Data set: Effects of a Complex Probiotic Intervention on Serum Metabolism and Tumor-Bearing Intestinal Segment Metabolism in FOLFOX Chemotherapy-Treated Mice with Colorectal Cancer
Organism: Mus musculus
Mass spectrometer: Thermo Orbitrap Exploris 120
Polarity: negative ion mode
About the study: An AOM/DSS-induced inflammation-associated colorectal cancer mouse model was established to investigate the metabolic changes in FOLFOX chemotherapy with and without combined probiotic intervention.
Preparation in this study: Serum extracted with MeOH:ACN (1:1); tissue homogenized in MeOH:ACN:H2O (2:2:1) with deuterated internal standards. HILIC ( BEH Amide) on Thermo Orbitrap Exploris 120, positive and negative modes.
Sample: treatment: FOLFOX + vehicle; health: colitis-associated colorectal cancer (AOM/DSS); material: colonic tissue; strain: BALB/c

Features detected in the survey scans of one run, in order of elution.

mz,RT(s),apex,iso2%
356.217,88,1.9e5,-
245.012,89,1.5e6,-
112.985,89,8.8e5,-
220.031,89,6.4e5,-
339.057,89,5.3e5,-
188.035,89,4.2e5,-
214.995,89,3.1e5,-
385.015,89,2.5e5,-
311.167,89,2.2e5,-
118.969,89,2.0e5,-
375.968,89,1.9e5,-
400.989,89,1.5e5,-
416.210,89,1.5e5,-
237.054,89,1.7e6,-
287.610,89,3.8e5,-
339.093,89,1.5e5,-
190.035,90,1.5e6,-
164.057,90,3.2e5,-
163.040,90,2.5e5,-
99.021,90,1.9e5,-
193.071,90,1.6e5,-
840.574,90,1.6e5,-
198.907,90,1.4e5,-
162.042,91,4.5e5,-
192.066,91,3.5e5,-
174.023,91,2.1e5,-
175.024,91,2.1e5,-
239.008,91,1.9e5,-
371.243,91,1.9e5,-
132.946,91,1.7e5,-
816.576,91,2.3e5,-
305.054,92,3.7e5,-
167.034,92,2.1e5,-
332.073,92,1.5e5,-
102.019,93,7.0e5,-
114.019,93,5.3e5,-
192.958,93,2.1e5,-
243.170,93,1.4e6,-
410.151,93,8.2e5,35
374.174,93,7.4e5,-
141.980,93,5.9e5,-
263.139,93,4.7e5,-
197.942,93,2.6e5,-
225.112,93,2.4e5,-
392.209,93,2.2e5,-
257.042,93,1.9e5,-
103.030,93,1.8e5,-
213.916,93,1.7e5,-
171.957,93,1.5e5,-
437.170,94,5.9e5,-
224.961,94,5.8e5,-
192.033,94,5.5e5,-
240.935,94,2.8e5,-
98.030,94,2.5e5,-
87.045,94,2.4e5,-
176.980,94,1.8e5,-
187.051,94,1.5e5,-
261.127,95,5.0e5,-
458.347,95,2.0e5,-
412.178,95,1.8e5,-
224.048,95,1.8e5,-
467.300,95,1.8e5,-
319.095,95,1.6e5,-
101.034,95,1.4e5,-
334.085,95,1.7e6,-
162.939,95,4.6e5,-
155.983,95,3.2e5,-
99.021,95,2.9e5,-
219.038,95,2.6e5,-
470.279,95,1.8e5,-
397.081,95,1.8e5,-
184.097,95,1.6e5,-
112.004,95,1.6e5,-
434.303,95,1.5e5,-
223.075,96,1.7e6,-
182.075,96,9.6e5,-
375.108,96,6.6e5,-
241.040,96,6.4e5,-
219.058,96,5.8e5,-
357.097,96,3.4e5,-
139.092,96,3.0e5,-
257.014,96,2.8e5,-
133.050,96,2.3e5,-
243.037,96,2.2e5,-
221.055,96,2.0e5,-
843.613,96,1.9e5,-
284.033,96,1.8e5,-
845.628,97,1.2e6,-
188.092,97,1.2e6,-
874.661,97,7.2e5,15
180.033,97,4.8e5,-
213.066,97,4.5e5,-
268.059,97,4.0e5,-
131.034,97,3.8e5,-
263.077,97,3.7e5,-
374.124,97,3.2e5,-
310.114,97,3.2e5,-
265.084,97,3.1e5,-
740.558,97,2.7e5,-
256.012,97,2.7e5,-
